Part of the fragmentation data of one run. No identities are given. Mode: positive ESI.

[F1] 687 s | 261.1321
261.128 100
259.278 12
259.207 9
259.080 12
244.912 6
215.952 8
206.898 8
204.136 7
178.995 7
177.945 5
158.892 9
147.084 8
137.133 10
121.096 10
103.053 6

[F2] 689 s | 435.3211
435.316 100
433.350 9
433.313 9
433.219 12
417.336 8
414.293 8
400.344 8
387.253 8
377.242 8
366.146 7
312.274 9
278.288 8
269.191 8
249.154 7
239.006 7
234.081 7
232.130 9
211.098 11
187.151 8
184.076 9
175.113 9
161.128 10
156.140 8
155.085 11
154.043 8
132.104 7
129.075 8
116.047 8

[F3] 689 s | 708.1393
708.130 46
706.568 12
644.015 11
621.140 10
607.101 11
605.125 22
564.547 26
563.547 17
473.162 10
473.091 12
448.100 13
435.320 21
423.024 11
419.034 13
403.034 22
401.025 39
370.044 14
369.229 16
367.239 26
318.010 16
315.002 10
299.308 12
184.070 11
179.081 12
174.109 10
172.116 100
137.133 10
116.053 56

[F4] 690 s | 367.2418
367.237 100
365.267 14
365.134 39
346.192 15
337.041 13
333.274 13
333.165 17
329.248 31
328.236 24
327.231 19
326.220 18
325.210 18
311.199 15
310.233 14
309.219 15
299.195 19
264.271 18
257.155 15
255.181 12
244.116 13
236.052 14
184.077 20
172.115 14
139.137 16
135.115 13
121.100 14
119.083 13
117.055 13

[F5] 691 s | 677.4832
677.477 100
675.284 11
611.388 6
591.132 7
578.513 6
575.396 6
574.132 6
551.788 6
541.181 6
489.090 7
474.929 6
442.925 6
440.131 6
425.307 8
408.070 7
403.157 6
388.060 7
371.243 7
369.248 9
332.849 7
324.988 6
290.206 7
234.045 7
173.083 6
140.146 7
123.040 9
116.051 6
112.959 7

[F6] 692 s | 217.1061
217.104 100
193.017 8
188.106 12
187.947 7
167.990 8
159.018 7
158.010 8
136.114 8
133.931 7
131.004 5
121.105 7
88.954 8

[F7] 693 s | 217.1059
217.103 100
205.121 10
177.041 6
173.115 13
160.109 10
156.969 12
130.969 9
116.058 11

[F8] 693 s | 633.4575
633.453 100
631.409 9
631.370 11
630.745 7
625.348 7
617.381 7
595.271 9
592.134 7
591.407 9
591.306 9
585.542 8
577.135 12
569.311 9
564.913 8
416.869 7
395.129 9
394.314 8
368.931 9
361.193 9
354.293 12
353.271 10
346.263 8
329.243 9
328.239 9
304.262 9
302.227 9
300.176 8
280.104 8

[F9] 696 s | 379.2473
379.245 100
377.377 8
377.331 8
366.812 6
357.232 8
356.973 7
356.755 8
356.018 9
353.208 7
351.142 9
339.306 6
338.189 11
335.195 6
327.299 10
322.295 7
313.217 8
287.203 9
235.881 10
219.096 8
216.139 7
212.936 7
205.087 9
194.808 9
185.074 7
184.977 7
176.877 9
155.018 7
116.064 6

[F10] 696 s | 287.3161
287.314 100
285.221 24
273.160 21
265.131 21
247.173 19
245.193 26
217.153 19
217.112 22
213.104 24
203.141 20
201.130 22
187.116 21
177.083 26
169.104 19
163.117 19
161.133 25
161.098 36
157.099 25
154.082 25
147.113 23
137.137 19
137.089 24
136.081 21
135.119 22
121.065 22
118.981 19
117.072 29
98.072 21

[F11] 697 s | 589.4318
589.426 100
586.041 8
566.404 9
518.366 10
508.931 8
476.849 9
426.815 10
426.314 9
320.234 9
315.012 9
310.957 9
305.263 10
305.179 8
304.269 8
289.024 8
284.279 10
277.161 8
270.973 10
264.260 9
255.168 8
247.213 8
210.965 12
197.165 10
184.890 8
184.139 9
175.069 8
158.963 9
135.083 9

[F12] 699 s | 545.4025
545.400 100
543.494 6
543.258 8
542.442 6
507.284 6
480.136 5
475.186 6
464.025 6
433.348 6
420.323 6
417.012 6
415.262 6
405.370 7
404.921 9
381.199 7
378.720 8
377.132 7
374.221 11
353.271 6
348.804 8
341.204 6
300.821 6
296.930 7
274.919 5
242.979 8
219.134 7
198.966 6
173.073 6

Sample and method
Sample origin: Fusobacterium nucleatum
MS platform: maXis
Material: biofilm extract
Data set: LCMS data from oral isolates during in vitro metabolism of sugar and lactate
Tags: oral bacteria
Accession: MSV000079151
